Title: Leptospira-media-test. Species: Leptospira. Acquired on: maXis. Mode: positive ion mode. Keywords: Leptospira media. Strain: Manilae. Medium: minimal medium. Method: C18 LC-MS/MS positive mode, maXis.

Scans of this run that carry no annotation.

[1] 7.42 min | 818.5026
Ion m/z | relative abundance
89.0604 | 0.07
133.0849 | 0.11
177.1125 | 0.05
283.2622 | 0.52
284.2679 | 0.13
481.2582 | 0.05
815.4872 | 0.13
815.9791 | 0.13
816.4791 | 0.09
818.4904 | 1.00

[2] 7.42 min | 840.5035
Ion m/z | relative abundance
131.0690 | 0.04
133.0822 | 0.12
177.1095 | 0.06
283.2146 | 0.05
283.2646 | 0.46
284.2676 | 0.04
331.1882 | 0.05
375.2044 | 0.04
837.4661 | 0.06
837.5026 | 0.07
837.9885 | 0.11
838.4937 | 0.08
840.5058 | 1.00

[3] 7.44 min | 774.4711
Ion m/z | relative abundance
89.0582 | 0.06
133.0839 | 0.12
177.1106 | 0.05
283.1748 | 0.02
283.2616 | 0.47
284.2653 | 0.07
349.1869 | 0.03
437.2431 | 0.05
771.4600 | 0.13
771.9611 | 0.14
772.4570 | 0.08
774.4667 | 1.00

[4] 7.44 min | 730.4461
Ion m/z | relative abundance
89.0625 | 0.06
133.0853 | 0.12
177.1122 | 0.04
243.1203 | 0.03
283.2623 | 0.61
284.2676 | 0.12
481.2626 | 0.03
525.2991 | 0.03
727.4320 | 0.12
727.9311 | 0.12
728.4332 | 0.09
730.4412 | 1.00

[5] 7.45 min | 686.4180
Ion m/z | relative abundance
89.0569 | 0.04
133.0846 | 0.08
283.2639 | 0.53
284.2681 | 0.11
309.2766 | 0.05
683.4022 | 0.13
683.9026 | 0.08
684.4151 | 0.08
686.4135 | 1.00

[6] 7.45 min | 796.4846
Ion m/z | relative abundance
87.0453 | 0.03
89.0581 | 0.04
133.0841 | 0.09
177.1121 | 0.05
283.2625 | 0.58
284.2657 | 0.14
287.1470 | 0.03
309.2823 | 0.03
569.3109 | 0.03
731.9526 | 0.03
793.4698 | 0.14
793.9777 | 0.17
794.4855 | 0.07
794.9749 | 0.04
796.4778 | 1.00

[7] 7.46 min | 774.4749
Ion m/z | relative abundance
89.0591 | 0.06
133.0837 | 0.10
177.1121 | 0.04
283.2639 | 0.48
284.2393 | 0.02
284.2673 | 0.11
287.1466 | 0.03
305.1537 | 0.02
349.1823 | 0.02
375.1993 | 0.02
481.2638 | 0.03
525.2772 | 0.03
641.3214 | 0.02
730.9340 | 0.02
771.4572 | 0.15
771.9585 | 0.17
772.4631 | 0.07
774.4672 | 1.00

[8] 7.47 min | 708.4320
Ion m/z | relative abundance
89.0607 | 0.09
133.0838 | 0.06
155.0715 | 0.03
177.1125 | 0.06
199.0998 | 0.04
221.1398 | 0.02
283.2630 | 0.47
284.2699 | 0.10
287.1489 | 0.03
481.2620 | 0.02
481.3676 | 0.03
525.2805 | 0.02
575.2758 | 0.03
705.4187 | 0.10
705.9145 | 0.14
706.4177 | 0.05
706.9246 | 0.05
708.4276 | 1.00

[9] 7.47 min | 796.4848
Ion m/z | relative abundance
89.0607 | 0.05
133.0847 | 0.12
177.1089 | 0.03
283.2625 | 0.55
284.2665 | 0.08
437.2392 | 0.02
481.2638 | 0.04
569.3227 | 0.02
730.4469 | 0.02
749.4193 | 0.02
793.4686 | 0.12
793.9755 | 0.12
794.4812 | 0.08
794.9522 | 0.03
796.4782 | 1.00

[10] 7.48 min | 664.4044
Ion m/z | relative abundance
89.0618 | 0.06
133.0853 | 0.08
137.0599 | 0.03
177.1123 | 0.05
199.0984 | 0.05
283.2638 | 0.52
284.2645 | 0.08
309.2751 | 0.06
339.2868 | 0.08
437.2364 | 0.04
525.2669 | 0.03
622.0281 | 0.11
661.3939 | 0.14
661.8898 | 0.12
662.3915 | 0.09
664.4000 | 1.00

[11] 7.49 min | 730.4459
Ion m/z | relative abundance
87.0449 | 0.02
89.0599 | 0.06
133.0851 | 0.07
155.0691 | 0.02
175.0987 | 0.02
177.1121 | 0.06
199.0937 | 0.03
283.1754 | 0.02
283.2629 | 0.48
284.2645 | 0.11
285.2718 | 0.02
287.1480 | 0.02
305.1576 | 0.02
309.2749 | 0.03
437.2318 | 0.03
481.2638 | 0.03
569.3192 | 0.02
719.4462 | 0.02
727.4281 | 0.14
727.9354 | 0.09
728.4331 | 0.06
728.9368 | 0.04
730.4414 | 1.00

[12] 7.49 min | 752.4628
Ion m/z | relative abundance
89.0605 | 0.04
133.0853 | 0.08
177.1062 | 0.04
283.2630 | 0.46
284.2673 | 0.10
305.1655 | 0.02
309.2791 | 0.02
331.1754 | 0.02
393.2083 | 0.02
437.2345 | 0.02
481.2628 | 0.02
749.4452 | 0.20
749.9485 | 0.15
750.4532 | 0.07
750.9590 | 0.02
752.4520 | 1.00

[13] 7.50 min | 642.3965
Ion m/z | relative abundance
89.0617 | 0.10
133.0857 | 0.14
177.1137 | 0.10
283.2003 | 0.05
283.2623 | 0.80
284.2645 | 0.08
309.2838 | 0.19
310.2818 | 0.08
437.2406 | 0.06
569.3110 | 0.05
613.3225 | 0.06
639.3715 | 0.20
639.8770 | 0.16
640.3813 | 0.14
642.3877 | 1.00

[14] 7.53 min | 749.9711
Ion m/z | relative abundance
73.0275 | 0.03
87.0442 | 0.04
89.0591 | 0.08
131.0710 | 0.05
133.0852 | 0.21
155.0679 | 0.04
177.1110 | 0.08
239.2368 | 0.08
255.2345 | 0.04
261.1309 | 0.04
283.2625 | 1.00
284.2671 | 0.24
287.1489 | 0.04
309.2748 | 0.03
375.1968 | 0.03
437.2354 | 0.07
481.2610 | 0.04
525.2797 | 0.04
708.4227 | 0.04

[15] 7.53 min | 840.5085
Ion m/z | relative abundance
89.0584 | 0.04
131.0721 | 0.03
133.0856 | 0.14
177.1118 | 0.05
255.2334 | 0.06
283.2631 | 0.47
284.2634 | 0.11
309.2738 | 0.03
331.1740 | 0.03
393.2069 | 0.02
481.2622 | 0.03
525.2877 | 0.03
569.3169 | 0.03
613.3436 | 0.03
752.4501 | 0.03
809.4838 | 0.03
809.5329 | 0.02
809.9756 | 0.03
826.9725 | 0.02
837.4952 | 0.12
838.0055 | 0.09
838.5057 | 0.05
839.0039 | 0.02
840.5051 | 1.00

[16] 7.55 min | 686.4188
Ion m/z | relative abundance
87.0461 | 0.02
89.0593 | 0.07
133.0860 | 0.08
137.0604 | 0.02
177.1107 | 0.04
239.2348 | 0.02
243.1223 | 0.03
283.2628 | 0.48
284.2671 | 0.10
285.2721 | 0.02
287.1522 | 0.03
309.2792 | 0.06
310.2780 | 0.02
393.2071 | 0.02
437.2354 | 0.01
481.2645 | 0.02
555.2818 | 0.02
581.9705 | 0.02
661.3888 | 0.02
665.0579 | 0.02
683.4044 | 0.19
683.9052 | 0.13
684.4101 | 0.05
684.9115 | 0.03
686.4129 | 1.00

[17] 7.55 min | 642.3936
Ion m/z | relative abundance
89.0594 | 0.08
133.0845 | 0.19
175.0991 | 0.03
177.1117 | 0.06
239.2330 | 0.03
283.2622 | 0.65
284.2654 | 0.14
287.1476 | 0.03
309.2766 | 0.21
437.2382 | 0.04
481.2703 | 0.03
525.2824 | 0.03
537.9469 | 0.04
538.2778 | 0.04
617.3680 | 0.04
626.7014 | 0.03
639.3821 | 0.23
639.8819 | 0.18
640.3818 | 0.07
640.8798 | 0.03
642.3851 | 1.00

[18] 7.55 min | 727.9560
Ion m/z | relative abundance
89.0592 | 0.11
133.0841 | 0.20
177.1147 | 0.04
239.2323 | 0.04
283.2629 | 1.00
284.2679 | 0.18
305.1575 | 0.03
309.2783 | 0.07
375.1978 | 0.03
686.4127 | 0.03
724.4285 | 0.05

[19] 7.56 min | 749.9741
Ion m/z | relative abundance
89.0615 | 0.10
133.0869 | 0.18
177.1117 | 0.12
243.1207 | 0.03
283.1730 | 0.03
283.2625 | 1.00
284.2665 | 0.22
305.1580 | 0.04
309.2791 | 0.03
331.1752 | 0.06
463.2483 | 0.03
481.2629 | 0.09

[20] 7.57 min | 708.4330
Ion m/z | relative abundance
89.0602 | 0.04
133.0857 | 0.09
155.0716 | 0.02
177.1104 | 0.05
243.1208 | 0.02
255.2334 | 0.02
261.1315 | 0.03
283.2627 | 0.56
284.2668 | 0.10
309.2787 | 0.04
331.1727 | 0.02
481.2693 | 0.02
683.4055 | 0.02
705.4158 | 0.15
705.9205 | 0.09
706.4246 | 0.07
706.9162 | 0.02
708.4272 | 1.00

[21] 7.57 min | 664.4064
Ion m/z | relative abundance
89.0611 | 0.03
111.0445 | 0.03
113.0609 | 0.03
133.0850 | 0.11
177.1129 | 0.05
283.2635 | 0.58
284.2668 | 0.21
285.2695 | 0.02
287.1442 | 0.02
291.2338 | 0.02
305.1569 | 0.02
309.2791 | 0.13
339.2870 | 0.05
340.2941 | 0.02
349.1794 | 0.02
375.1986 | 0.02
393.2072 | 0.02
437.2321 | 0.03
445.2256 | 0.02
481.2589 | 0.03
525.2886 | 0.03
622.0294 | 0.04
639.3765 | 0.03
661.3887 | 0.20
661.8950 | 0.10
662.3936 | 0.10
662.7198 | 0.04
662.8888 | 0.03
664.3979 | 1.00

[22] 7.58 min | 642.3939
Ion m/z | relative abundance
87.0447 | 0.03
89.0598 | 0.13
133.0859 | 0.21
177.1096 | 0.07
243.1233 | 0.04
283.2193 | 0.03
283.2625 | 0.83
284.2701 | 0.10
309.2779 | 0.19
310.2885 | 0.04
343.2226 | 0.03
349.1803 | 0.03
393.2219 | 0.04
621.6967 | 0.03
639.3766 | 0.16
639.8772 | 0.13
640.3787 | 0.12
640.8870 | 0.04
642.3870 | 1.00

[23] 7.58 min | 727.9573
Ion m/z | relative abundance
89.0609 | 0.12
133.0844 | 0.15
177.1119 | 0.08
283.1767 | 0.03
283.2150 | 0.04
283.2628 | 1.00
284.2647 | 0.18
287.1460 | 0.03

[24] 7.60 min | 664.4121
Ion m/z | relative abundance
89.0611 | 0.06
133.0852 | 0.22
177.1116 | 0.07
243.1223 | 0.03
283.1769 | 0.06
283.2633 | 1.00
284.2664 | 0.29
309.2787 | 0.16
310.2816 | 0.04
331.1736 | 0.03
339.2903 | 0.12
419.2293 | 0.04
437.2422 | 0.04
525.2888 | 0.05
622.0305 | 0.04
661.3076 | 0.03
661.3937 | 0.24
661.8903 | 0.19
662.3979 | 0.11
662.7244 | 0.04
662.8934 | 0.03

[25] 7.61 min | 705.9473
Ion m/z | relative abundance
89.0591 | 0.03
111.0454 | 0.04
133.0840 | 0.14
155.0705 | 0.07
177.1163 | 0.04
201.1130 | 0.03
239.2399 | 0.04
283.2630 | 1.00
284.2601 | 0.14
305.1582 | 0.04
309.2760 | 0.09
481.2650 | 0.05
642.3863 | 0.04
644.0206 | 0.04

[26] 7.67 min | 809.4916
Ion m/z | relative abundance
89.0612 | 0.03
133.0838 | 0.12
155.0720 | 0.03
177.1119 | 0.07
265.2501 | 0.03
309.2784 | 0.59
310.2817 | 0.19
311.2898 | 0.04
349.1772 | 0.03
437.2392 | 0.03
569.3120 | 0.04
784.4576 | 0.03
787.4667 | 0.03
806.4763 | 0.17
806.9809 | 0.20
807.4781 | 0.09
809.4871 | 1.00

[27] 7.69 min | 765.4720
Ion m/z | relative abundance
89.0617 | 0.06
133.0849 | 0.13
155.0674 | 0.04
177.1139 | 0.05
243.1222 | 0.04
261.1291 | 0.04
283.2613 | 0.06
309.2776 | 0.77
310.2803 | 0.08
311.2883 | 0.05
481.2606 | 0.04
731.4449 | 0.05
762.4503 | 0.13
762.9554 | 0.21
763.4475 | 0.10
765.4636 | 1.00

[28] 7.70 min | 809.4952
Ion m/z | relative abundance
89.0603 | 0.05
133.0845 | 0.09
177.1126 | 0.08
199.0970 | 0.03
309.2786 | 0.60
310.2816 | 0.12
311.2854 | 0.04
375.2019 | 0.06
806.4756 | 0.11
806.9764 | 0.09
807.4703 | 0.06
807.9763 | 0.05
809.4891 | 1.00

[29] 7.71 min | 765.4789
Ion m/z | relative abundance
89.0600 | 0.08
133.0857 | 0.28
283.2631 | 0.10
309.2787 | 1.00
310.2822 | 0.28
311.2913 | 0.13
349.1831 | 0.10
437.2396 | 0.09
762.4560 | 0.27
762.9466 | 0.22
763.4451 | 0.14
763.9523 | 0.11

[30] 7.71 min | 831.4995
Ion m/z | relative abundance
89.0610 | 0.06
133.0855 | 0.13
134.0854 | 0.04
155.0685 | 0.03
265.2529 | 0.04
309.2788 | 0.57
310.2807 | 0.15
311.2929 | 0.05
331.1765 | 0.03
685.3483 | 0.03
765.4591 | 0.03
808.1776 | 0.03
828.4920 | 0.17
828.9963 | 0.14
829.9796 | 0.04
831.4987 | 1.00

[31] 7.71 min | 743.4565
Ion m/z | relative abundance
89.0585 | 0.06
133.0858 | 0.13
177.1107 | 0.08
283.2596 | 0.08
287.1525 | 0.07
309.2786 | 0.62
310.2844 | 0.18
311.2881 | 0.06
716.4561 | 0.05
740.4373 | 0.15
740.9417 | 0.16
741.4410 | 0.08
743.4486 | 1.00

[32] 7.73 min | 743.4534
Ion m/z | relative abundance
133.0844 | 0.10
177.1120 | 0.06
283.2605 | 0.07
309.2795 | 0.64
310.2821 | 0.16
311.2947 | 0.05
740.4343 | 0.10
740.9331 | 0.09
741.4524 | 0.08
743.4465 | 1.00

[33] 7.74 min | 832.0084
Ion m/z | relative abundance
133.0868 | 0.18
239.1509 | 0.06
305.1552 | 0.07
309.2790 | 0.99
310.2827 | 0.23
311.2957 | 0.09
828.5077 | 0.11
828.9966 | 0.20
829.4984 | 0.08
829.9882 | 0.06
832.0003 | 1.00

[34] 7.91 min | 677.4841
Ion m/z | relative abundance
311.2977 | 0.16
649.9033 | 0.05
677.4811 | 1.00

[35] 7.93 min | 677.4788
Ion m/z | relative abundance
311.2953 | 0.23
677.4823 | 1.00

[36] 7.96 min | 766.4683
Ion m/z | relative abundance
133.0860 | 0.12
177.1111 | 0.09
287.1544 | 0.06
311.2943 | 0.46
312.2955 | 0.07
763.4507 | 0.06
766.4711 | 1.00

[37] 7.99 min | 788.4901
Ion m/z | relative abundance
133.0873 | 0.11
177.1139 | 0.08
283.2586 | 0.04
311.2946 | 0.40
312.2992 | 0.13
481.2714 | 0.04
785.4677 | 0.09
786.4803 | 0.05
788.4833 | 1.00

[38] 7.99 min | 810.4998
Ion m/z | relative abundance
133.0849 | 0.11
177.1130 | 0.09
311.2961 | 0.42
312.3001 | 0.03
525.2894 | 0.05
807.4816 | 0.06
807.9924 | 0.08
808.4812 | 0.04
808.9821 | 0.04
810.4938 | 1.00

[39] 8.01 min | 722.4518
Ion m/z | relative abundance
133.0850 | 0.14
311.2954 | 0.39
312.2958 | 0.13
578.5277 | 0.04
719.4300 | 0.09
719.9257 | 0.07
722.4418 | 1.00

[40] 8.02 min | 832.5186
Ion m/z | relative abundance
89.0585 | 0.05
133.0860 | 0.10
177.1136 | 0.05
311.2963 | 0.43
312.2955 | 0.13
437.2382 | 0.03
829.4942 | 0.06
830.0021 | 0.08
830.4946 | 0.05
832.5110 | 1.00
